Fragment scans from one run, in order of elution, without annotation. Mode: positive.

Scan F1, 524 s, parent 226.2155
[162.061 0.128; 181.154 0.120; 191.109 0.136; 209.028 0.128; 210.211 0.104; 226.215 1.000]

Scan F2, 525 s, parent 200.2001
[165.974 1.000; 182.057 0.512]

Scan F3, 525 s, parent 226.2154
[109.103 0.380; 127.110 0.325; 191.014 0.276; 191.144 0.331; 209.195 0.233; 210.150 0.245; 226.215 1.000]

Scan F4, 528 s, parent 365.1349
[127.108 0.194; 180.114 0.164; 238.161 0.121; 253.216 0.133; 296.813 0.067; 307.150 0.142; 320.140 0.079; 348.315 0.260; 349.693 0.055; 365.134 1.000]

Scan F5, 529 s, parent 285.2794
[165.092 0.065; 248.163 0.397; 249.155 0.092; 257.256 0.478; 261.894 0.413; 275.261 0.174; 285.282 1.000]

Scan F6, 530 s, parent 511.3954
[95.088 0.127; 133.084 0.132; 142.932 0.389; 149.124 0.114; 163.113 0.175; 180.105 0.127; 195.098 0.093; 196.058 0.069; 211.130 0.279; 217.193 0.156; 236.211 0.078; 257.271 0.164; 259.207 0.097; 350.238 0.110; 354.281 0.084; 465.252 0.084; 492.502 0.099; 493.461 0.106; 508.574 0.095; 509.368 0.138; 509.428 0.123; 511.396 1.000]

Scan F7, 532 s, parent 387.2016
[97.065 0.101; 111.044 0.041; 111.106 0.126; 117.090 0.048; 163.094 0.159; 176.122 0.232; 240.233 0.087; 328.007 0.130; 339.354 0.159; 341.194 0.188; 344.714 0.031; 367.359 0.169; 385.180 0.101; 385.247 0.326; 385.284 0.220; 385.355 0.087; 387.197 1.000]

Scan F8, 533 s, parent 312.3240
[101.094 0.614; 133.087 0.606; 143.108 0.448; 164.151 0.298; 253.204 0.289; 266.170 0.342; 267.150 0.588; 270.275 1.000; 271.285 0.281; 272.278 0.491; 276.169 0.281; 292.199 0.448; 293.232 0.176; 295.190 0.509]

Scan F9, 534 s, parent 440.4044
[124.085 0.089; 139.109 0.119; 175.144 0.086; 180.146 0.086; 191.177 0.049; 198.185 0.076; 217.189 0.112; 226.101 0.072; 226.216 1.000; 227.200 0.057; 227.218 0.108; 228.227 0.092; 244.227 0.604; 245.238 0.059; 247.193 0.082; 254.250 0.080; 299.158 0.063; 355.304 0.071; 407.172 0.065; 422.393 0.049; 423.225 0.060; 434.153 0.076]

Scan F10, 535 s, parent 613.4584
[98.988 0.099; 115.111 0.089; 117.088 0.116; 125.076 0.069; 164.922 0.074; 165.092 0.064; 167.107 0.072; 174.078 0.095; 264.057 0.074; 301.231 0.094; 312.274 0.104; 349.251 0.076; 372.090 0.087; 411.357 0.072; 483.375 0.083; 505.325 0.068; 551.403 0.074; 594.544 0.071; 610.511 0.112; 611.407 0.074; 611.459 0.130; 613.464 1.000]

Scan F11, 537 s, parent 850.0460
[203.121 0.020; 227.922 0.018; 229.924 0.021; 299.927 0.024; 319.932 0.034; 348.979 0.024; 359.955 0.020; 431.943 0.027; 451.959 0.021; 543.949 0.042; 563.971 0.055; 583.978 0.033; 655.964 0.044; 656.987 0.019; 675.983 0.102; 676.984 0.028; 696.012 0.021; 808.006 1.000; 809.008 0.105; 846.607 0.023; 847.603 0.022; 850.047 0.359]

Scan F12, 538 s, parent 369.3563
[95.086 0.233; 151.145 0.317; 159.115 0.092; 163.154 0.392; 201.173 0.179; 235.180 0.246; 237.218 0.225; 243.199 0.050; 249.111 0.237; 304.304 0.142; 327.065 0.183; 333.273 0.183; 355.065 0.179; 367.263 0.233; 367.327 0.138; 369.356 1.000]

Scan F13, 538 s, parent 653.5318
[95.085 0.111; 117.090 0.184; 118.093 0.097; 157.122 0.214; 175.131 0.127; 203.125 0.152; 207.097 0.141; 215.160 0.139; 221.166 0.162; 231.192 0.097; 233.167 0.200; 239.023 0.121; 285.279 0.115; 327.280 0.099; 400.007 0.107; 401.153 0.099; 408.298 0.133; 411.367 0.289; 578.445 0.121; 633.468 0.123; 650.537 0.099; 653.533 1.000]

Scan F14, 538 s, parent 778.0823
[117.095 0.091; 141.096 0.093; 162.963 0.102; 163.004 0.093; 164.962 0.077; 189.155 0.081; 196.122 0.119; 197.116 0.114; 243.939 0.088; 269.251 0.185; 283.262 0.130; 291.232 0.092; 298.915 0.089; 349.204 0.085; 429.953 0.102; 449.960 0.097; 460.010 0.097; 581.969 0.078; 693.993 1.000; 694.999 0.210; 736.056 0.126; 775.602 0.088]

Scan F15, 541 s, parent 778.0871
[203.128 0.046; 227.201 1.000; 228.201 0.143; 233.173 0.043; 255.235 0.048; 261.169 0.074; 270.249 0.037; 283.273 0.037; 284.260 0.032; 291.213 0.044; 327.986 0.046; 409.951 0.033; 429.967 0.032; 449.957 0.033; 561.984 0.045; 581.982 0.032; 693.992 0.382; 694.968 0.044; 695.015 0.047; 736.048 0.038; 775.564 0.034; 778.088 0.088]

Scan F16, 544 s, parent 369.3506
[95.083 0.251; 117.089 0.251; 150.139 0.255; 175.152 0.260; 177.169 0.284; 189.162 0.318; 200.971 0.167; 212.749 0.075; 231.171 0.201; 250.970 0.109; 259.241 0.268; 284.291 0.201; 286.007 0.222; 300.278 0.209; 327.130 0.155; 334.248 0.163; 352.359 0.176; 367.329 0.322; 369.355 1.000]

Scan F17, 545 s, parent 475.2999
[117.089 0.169; 121.016 0.128; 137.003 0.146; 201.171 0.134; 211.166 0.103; 236.242 0.151; 241.127 0.128; 250.182 0.123; 251.047 0.582; 255.138 0.204; 264.269 0.136; 307.107 0.360; 308.119 0.174; 363.171 1.000; 364.173 0.186; 399.247 0.184; 419.231 0.557; 420.249 0.123; 439.339 0.144; 441.255 0.113; 473.238 0.111; 473.291 0.141]

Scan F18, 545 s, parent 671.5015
[87.045 0.116; 107.085 0.121; 117.093 0.138; 123.114 0.087; 124.087 0.087; 176.106 0.138; 188.124 0.087; 193.167 0.145; 201.132 0.077; 227.164 0.118; 257.262 0.083; 261.257 0.103; 279.122 0.080; 281.247 0.135; 285.008 0.087; 309.186 0.088; 355.079 0.091; 377.323 0.077; 431.093 0.088; 502.393 0.080; 650.613 0.085; 671.510 1.000]

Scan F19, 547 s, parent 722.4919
[175.138 0.039; 281.249 0.098; 282.247 0.033; 307.113 0.034; 327.079 0.140; 328.082 0.035; 383.142 0.268; 384.144 0.076; 439.202 0.464; 440.203 0.130; 441.203 0.034; 495.265 0.596; 496.271 0.157; 497.267 0.061; 551.325 0.495; 552.331 0.133; 553.344 0.028; 607.389 0.370; 608.391 0.174; 663.453 1.000; 664.453 0.349; 665.459 0.088]

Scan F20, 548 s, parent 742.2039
[117.088 0.105; 198.231 0.075; 199.208 0.084; 221.088 0.075; 233.177 0.156; 239.096 0.166; 281.052 0.164; 299.061 1.000; 300.062 0.318; 326.964 0.074; 331.249 0.076; 340.995 0.088; 355.066 0.079; 357.068 0.082; 359.025 0.229; 429.087 0.258; 430.088 0.128; 431.088 0.107; 487.324 0.134; 503.100 0.200; 504.113 0.321; 505.109 0.109]

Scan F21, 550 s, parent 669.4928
[99.079 0.079; 133.085 0.058; 175.148 0.045; 195.139 0.059; 198.223 0.044; 213.144 0.043; 223.135 0.042; 257.233 0.044; 261.175 0.103; 273.199 0.039; 291.225 0.064; 307.134 0.042; 311.303 0.081; 371.106 0.049; 401.240 0.052; 429.089 0.060; 431.098 0.052; 469.310 0.041; 553.305 0.043; 650.502 0.056; 667.464 0.046; 669.493 1.000]

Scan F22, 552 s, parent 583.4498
[111.118 0.944; 119.082 0.671; 133.100 0.477; 136.126 0.853; 159.111 0.591; 183.101 0.671; 185.124 1.000; 187.145 0.500; 191.119 0.603; 219.210 0.534; 253.217 0.614; 281.227 0.557; 283.263 0.659; 311.256 0.614; 325.296 0.557; 327.255 0.466; 328.325 0.512; 342.295 0.705; 543.865 0.455; 551.513 0.625; 565.327 0.580; 581.401 0.545]

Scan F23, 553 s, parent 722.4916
[199.169 0.083; 200.168 0.065; 235.167 0.080; 251.049 0.115; 269.248 0.063; 273.206 0.083; 291.217 0.068; 327.076 0.195; 383.136 0.258; 439.204 0.521; 440.210 0.139; 441.206 0.077; 495.268 0.362; 496.269 0.108; 551.326 0.464; 552.321 0.193; 607.381 0.177; 608.404 0.096; 663.350 0.084; 663.450 1.000; 664.453 0.445; 665.455 0.250]

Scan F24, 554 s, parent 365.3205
[105.067 0.635; 133.085 0.532; 149.134 0.374; 157.101 0.757; 158.110 0.617; 159.111 0.364; 169.100 0.420; 173.136 0.635; 183.112 0.383; 185.138 1.000; 187.145 0.635; 195.111 0.486; 201.165 0.663; 203.121 0.719; 203.183 0.570; 221.132 0.579; 223.142 0.542; 239.168 0.598; 245.223 0.551; 262.030 0.710; 281.217 0.598; 298.261 0.607]

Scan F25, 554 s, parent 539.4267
[99.080 0.044; 100.086 0.041; 165.159 0.041; 247.201 0.036; 253.042 0.058; 254.240 0.031; 264.257 0.030; 279.229 0.031; 282.268 0.083; 282.288 0.091; 283.279 0.062; 299.311 0.047; 304.299 0.033; 381.308 0.048; 429.267 0.054; 522.472 0.049; 524.498 0.030; 536.490 0.060; 536.579 0.122; 537.369 0.035; 537.530 0.088; 539.422 1.000]

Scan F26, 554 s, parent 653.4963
[97.061 0.131; 131.082 0.116; 173.119 0.125; 173.151 0.118; 175.130 0.154; 183.100 0.098; 203.131 0.180; 233.176 0.140; 234.172 0.125; 269.717 0.134; 281.246 0.236; 284.195 0.116; 289.242 0.105; 291.201 0.158; 317.217 0.129; 322.011 0.114; 385.263 0.114; 554.405 0.100; 616.521 0.111; 623.937 0.122; 651.551 0.105; 653.492 1.000]

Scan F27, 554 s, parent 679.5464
[101.089 0.044; 115.073 0.063; 115.110 0.076; 117.087 0.063; 118.095 0.047; 125.066 0.052; 161.079 0.043; 173.158 0.068; 175.146 0.053; 179.182 0.059; 199.163 0.078; 227.204 0.040; 233.202 0.051; 269.253 0.078; 310.864 0.046; 412.307 0.038; 523.370 0.038; 597.941 0.049; 663.475 0.045; 677.412 0.157; 677.485 0.054; 679.543 1.000]

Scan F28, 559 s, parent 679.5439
[117.088 0.106; 125.083 0.037; 159.118 0.062; 171.137 0.084; 199.151 0.039; 199.921 0.042; 203.125 0.043; 217.196 0.048; 231.154 0.039; 251.192 0.039; 253.110 0.040; 253.211 0.040; 267.233 0.050; 269.246 0.105; 270.248 0.047; 350.207 0.050; 351.251 0.038; 395.175 0.061; 641.671 0.040; 643.451 0.041; 677.416 0.081; 679.547 1.000]

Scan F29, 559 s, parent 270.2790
[175.108 0.108; 185.126 0.159; 187.159 0.139; 191.032 0.117; 216.108 0.082; 251.199 0.100; 253.176 0.124; 268.195 0.080; 270.281 1.000]

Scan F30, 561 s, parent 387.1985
[98.979 0.169; 257.188 0.103; 299.061 0.154; 309.204 0.166; 342.188 0.148; 385.185 0.142; 385.253 0.166; 385.328 0.103; 387.196 1.000]

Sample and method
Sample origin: Homo sapiens
MS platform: maXis
Preparation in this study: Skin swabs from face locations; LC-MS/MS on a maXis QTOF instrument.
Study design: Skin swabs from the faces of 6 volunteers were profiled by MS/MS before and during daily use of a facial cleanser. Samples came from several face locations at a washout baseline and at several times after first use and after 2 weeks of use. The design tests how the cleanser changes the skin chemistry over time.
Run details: treatment: Colgate facial cleanser; material: facial skin swab; time: day 14, 24 hours after use
Data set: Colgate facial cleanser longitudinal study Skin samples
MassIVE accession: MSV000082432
